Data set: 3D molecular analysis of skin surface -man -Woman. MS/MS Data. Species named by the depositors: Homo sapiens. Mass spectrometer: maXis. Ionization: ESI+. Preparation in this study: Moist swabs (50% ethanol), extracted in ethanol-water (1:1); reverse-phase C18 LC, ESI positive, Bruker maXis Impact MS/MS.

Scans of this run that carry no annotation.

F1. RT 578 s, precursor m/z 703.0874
        m/e  Height [%]
-----------------------
   135.0057          17
   158.9655          37
   226.9527          99
   270.9373          16
   307.0387          15
   362.9351          18
   430.9095          50
   431.9197          18
   505.1406          17
   566.8878         100
   567.8961          16
   569.3279          15
   608.8575          18
   634.8768          25
   657.7053          16
   670.0041          16
   689.4338          18
   699.5269          23
   699.7629          17
   700.5646          30
   701.3932          25
   701.5181          20

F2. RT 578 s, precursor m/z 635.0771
        m/e  Height [%]
-----------------------
   139.8217          21
   191.0785          18
   219.1211          19
   226.9528          67
   297.0940          19
   307.8620          20
   313.3109          19
   316.2407          18
   343.2264          19
   362.9257         100
   363.9318          18
   371.3477          19
   430.9120          99
   463.2014          18
   469.1682          22
   498.8802          19
   528.8669          19
   537.7160          23
   626.9184          19
   632.3752          31
   632.9957          26
   633.3397          23

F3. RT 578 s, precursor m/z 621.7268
        m/e  Height [%]
-----------------------
   117.0955          42
   132.9859          39
   135.0034          39
   216.9266          47
   217.1084          41
   223.0200          57
   226.9563          38
   255.2676          36
   256.2541          39
   294.9272          40
   313.3100          50
   315.0000          52
   362.9417          51
   420.8903         100
   537.2824          47
   588.3094          58
   601.3351          44
   601.5889          38
   618.7999          43
   619.7604          38
   619.9932          44
   620.0676          43

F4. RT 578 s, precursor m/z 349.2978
        m/e  Height [%]
-----------------------
   158.9597          26
   165.1137          75
   172.8620          91
   226.9593          28
   235.9518          79
   302.2499          66
   333.2919          47
   347.1299         100
   347.1670          89

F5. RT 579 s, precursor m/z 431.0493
        m/e  Height [%]
-----------------------
   157.9953          10
   158.9639          26
   194.9883          12
   214.2097          10
   226.9508         100
   227.9493           8
   279.3325           9
   294.9420          24
   298.0208           8
   311.2933          14
   324.9718          10
   345.2195           8
   359.4362          13
   362.9246          61
   363.9617           9
   391.0992          10
   428.3582           8
   428.7248           8
   429.1604           9
   429.2701           9
   429.3165          21
   429.3801          14

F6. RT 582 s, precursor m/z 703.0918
        m/e  Height [%]
-----------------------
   226.9515         100
   227.9555          24
   236.9308          14
   279.9982          14
   362.9245          17
   364.9382          13
   430.9151          49
   446.2652          14
   467.8118          14
   566.8930          47
   609.3977          15
   634.8857          26
   662.6999          14
   670.0170          16
   693.3156          21
   699.0424          16
   699.5781          39
   700.5823          36
   701.3292          18
   701.4059          20
   701.4922          19
   701.5509          17

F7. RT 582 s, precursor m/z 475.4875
        m/e  Height [%]
-----------------------
   135.0043          30
   188.0393          33
   226.9503          21
   268.9615          28
   269.9590          27
   270.9768         100
   271.1404          17
   271.9699          28
   294.7735          17
   304.9818          23
   336.9195          30
   336.9743          26
   350.9437          23
   406.9619          32
   427.3161          38
   433.1777          21
   472.3282          19
   472.4017          23
   473.2237          24
   473.2583          50
   473.3462          53
   473.3882          29

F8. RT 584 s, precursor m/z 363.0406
        m/e  Height [%]
-----------------------
   104.0649          11
   131.9601          11
   134.1587           5
   158.0330          22
   158.9648          57
   159.9748          12
   192.2120          16
   226.0491          12
   226.9522         100
   227.2083          11
   227.2803          20
   250.0812          15
   264.1426           6
   294.9360          15
   296.9536          10
   361.1469          17
   361.1815          15

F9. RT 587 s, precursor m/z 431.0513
        m/e  Height [%]
-----------------------
    77.9655           7
   113.8907           8
   125.1614           5
   145.8828           6
   149.0940           6
   158.9657          12
   226.9523         100
   227.9513           6
   228.9600          14
   294.9385          13
   309.2878           6
   317.0976           6
   362.9294          22
   371.9270           4
   384.9311           5
   397.2422           6
   428.3794           6
   429.2364           8
   429.2800           5
   429.3170           8
   429.3522           7
   429.3930           7

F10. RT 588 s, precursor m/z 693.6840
        m/e  Height [%]
-----------------------
   135.0058          37
   226.9543         100
   270.9785          30
   294.9512          29
   362.9343          26
   429.3394          28
   430.9173          43
   435.3214          28
   446.8918          29
   491.9295          45
   498.8998          41
   537.8085          31
   558.8677          26
   584.9866          31
   669.3856          36
   671.1420          32
   675.6752          28
   679.2121          35
   690.4793          70
   690.8244          28
   691.4513          27
   691.4880          26

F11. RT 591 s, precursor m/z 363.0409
        m/e  Height [%]
-----------------------
   129.9881           6
   132.0147          10
   158.9632          91
   159.9706           9
   160.8136           7
   226.9501         100
   226.9920          12
   227.0430           5
   227.7811           9
   227.9523           9
   251.9564          24
   295.0875           8
   300.2122          10
   360.3571          12
   361.1093          14
   361.1565          11

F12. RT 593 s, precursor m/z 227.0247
        m/e  Height [%]
-----------------------
    90.9764          25
   116.0732          32
   117.0463          19
   123.9381          19
   124.0622          29
   143.9549          23
   147.0025          24
   158.9658         100
   161.1093          25
   161.9742          27
   184.9854          23
   185.1018          17
   197.1143          23
   202.0216          17

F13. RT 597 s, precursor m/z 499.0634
        m/e  Height [%]
-----------------------
   106.0243          10
   156.9965           8
   158.9632          19
   186.8623          10
   197.0691           9
   226.9511         100
   229.2247          10
   267.9781           8
   294.9393          36
   362.9282          34
   362.9792          13
   363.9287          14
   388.8674          11
   429.3343          11
   430.9099          10
   459.0054          14
   463.2693           9
   465.2413           8
   475.3861          10
   495.5959           9
   496.4134          11
   497.2960           9
